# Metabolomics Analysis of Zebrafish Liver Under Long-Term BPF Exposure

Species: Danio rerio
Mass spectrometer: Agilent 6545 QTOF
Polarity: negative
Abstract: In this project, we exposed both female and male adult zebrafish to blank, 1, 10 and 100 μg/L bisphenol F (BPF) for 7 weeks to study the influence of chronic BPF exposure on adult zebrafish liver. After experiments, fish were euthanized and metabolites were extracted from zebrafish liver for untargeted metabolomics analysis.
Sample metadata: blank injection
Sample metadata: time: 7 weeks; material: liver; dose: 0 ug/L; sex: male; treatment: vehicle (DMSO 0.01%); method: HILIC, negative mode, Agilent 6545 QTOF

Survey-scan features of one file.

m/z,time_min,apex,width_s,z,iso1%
131.0,5.00,5.1e2,10,-,-
195.8,5.00,4.9e2,12,-,-
227.0,5.02,1.8e3,15,-,-
123.9,5.02,6.0e2,20,-,-
125.9,5.02,5.7e2,19,-,-
169.0,5.02,4.8e2,30,-,-
208.9,5.04,7.2e3,15,1,9
210.9,5.04,2.9e3,15,-,-
286.9,5.04,9.3e2,15,-,-
348.9,5.04,5.9e2,12,-,-
212.0,5.05,1.0e3,10,-,-
179.1,5.07,5.1e2,9,-,-
111.0,5.09,1.3e3,10,-,-
138.0,5.09,9.2e2,12,-,-
81.0,5.10,6.9e2,14,-,-
149.0,5.10,4.6e2,7,-,-
283.3,5.15,8.2e2,38,-,-
135.0,5.17,2.2e3,10,-,-
338.1,5.19,7.0e2,8,-,-
336.9,5.19,6.0e2,29,-,-
140.1,5.22,5.1e2,75,-,-
173.0,5.24,4.1e3,27,-,-
337.9,5.24,1.3e3,95,-,-
194.9,5.25,1.4e3,96,-,-
310.1,5.25,1.1e3,7,-,-
339.9,5.25,7.0e2,82,-,-
236.1,5.27,4.5e2,12,-,-
116.0,5.29,1.3e3,13,-,-
187.1,5.29,4.8e2,6,-,-
131.0,5.30,6.4e2,8,-,-
305.0,5.30,5.8e2,7,-,-
88.0,5.32,5.9e2,8,-,-
417.2,5.33,5.0e2,8,-,-
180.1,5.35,4.0e3,9,-,-
354.0,5.35,1.9e3,10,1,18
293.1,5.35,4.5e2,19,-,-
174.9,5.37,4.8e2,36,-,-
174.0,5.38,6.7e2,26,-,-
154.9,5.40,1.0e3,29,-,-
181.1,5.40,4.3e2,8,-,-
165.0,5.42,7.9e2,11,-,-
280.1,5.42,4.5e2,13,-,-
173.0,5.43,6.0e3,29,-,-
232.9,5.43,9.4e2,33,-,-
252.1,5.47,1.6e3,9,-,-
239.0,5.48,7.1e2,8,-,-
102.1,5.48,4.7e2,9,-,-
135.0,5.50,1.4e4,9,1,5
309.0,5.50,1.1e3,8,-,-
335.0,5.50,7.0e2,7,-,-
168.0,5.52,5.2e2,9,-,-
89.0,5.55,1.7e3,4,-,-
184.1,5.57,5.3e2,83,-,-
165.0,5.57,5.1e2,6,-,-
87.0,5.57,4.3e2,53,-,-
167.0,5.58,7.2e3,8,-,-
113.0,5.58,8.8e2,4,-,-
335.1,5.58,7.0e2,5,-,-
154.0,5.60,1.9e3,8,-,-
215.1,5.60,5.8e2,30,-,-
209.0,5.62,4.9e2,70,-,-
347.1,5.62,4.8e2,5,-,-
113.0,5.65,1.3e3,9,-,-
391.1,5.67,1.1e3,8,-,-
403.0,5.67,1.0e3,10,1,27
203.1,5.68,1.1e5,9,1,6
104.0,5.68,5.9e3,68,-,-
99.0,5.68,1.2e3,12,-,-
101.0,5.68,1.0e3,9,-,-
171.0,5.68,6.9e2,10,-,-
383.1,5.70,1.7e3,10,1,15
395.1,5.70,6.3e2,10,-,-
191.0,5.75,1.4e3,64,-,-
113.0,5.77,1.5e3,5,-,-
174.0,5.80,5.4e2,9,-,-
245.0,5.82,6.6e3,7,1,6
278.1,5.82,4.6e2,8,-,-
209.0,5.83,6.5e2,18,-,-
116.9,5.85,1.1e3,56,-,-
784.1,5.85,5.3e2,8,-,-
257.1,5.87,4.6e2,5,-,-
119.0,5.90,4.6e3,27,1,6
87.0,5.90,6.4e2,34,-,-
179.1,5.92,1.4e4,13,1,6
359.1,5.92,3.2e3,10,1,16
215.0,5.92,2.9e3,25,-,-
161.0,5.92,2.3e3,17,-,-
113.0,5.92,2.2e3,9,-,-
361.0,5.92,1.5e3,11,-,-
143.0,5.92,1.4e3,24,-,-
273.1,5.92,1.3e3,8,-,-
367.1,5.92,1.2e3,10,-,-
217.0,5.92,1.0e3,24,-,-
236.1,5.92,9.2e2,8,-,-
349.2,5.92,5.6e2,16,-,-
89.0,5.93,8.5e3,24,1,3
195.1,5.93,3.3e3,8,-,-
71.0,5.93,2.0e3,24,-,-
101.0,5.93,2.0e3,17,-,-
310.1,5.97,1.7e3,4,1,17
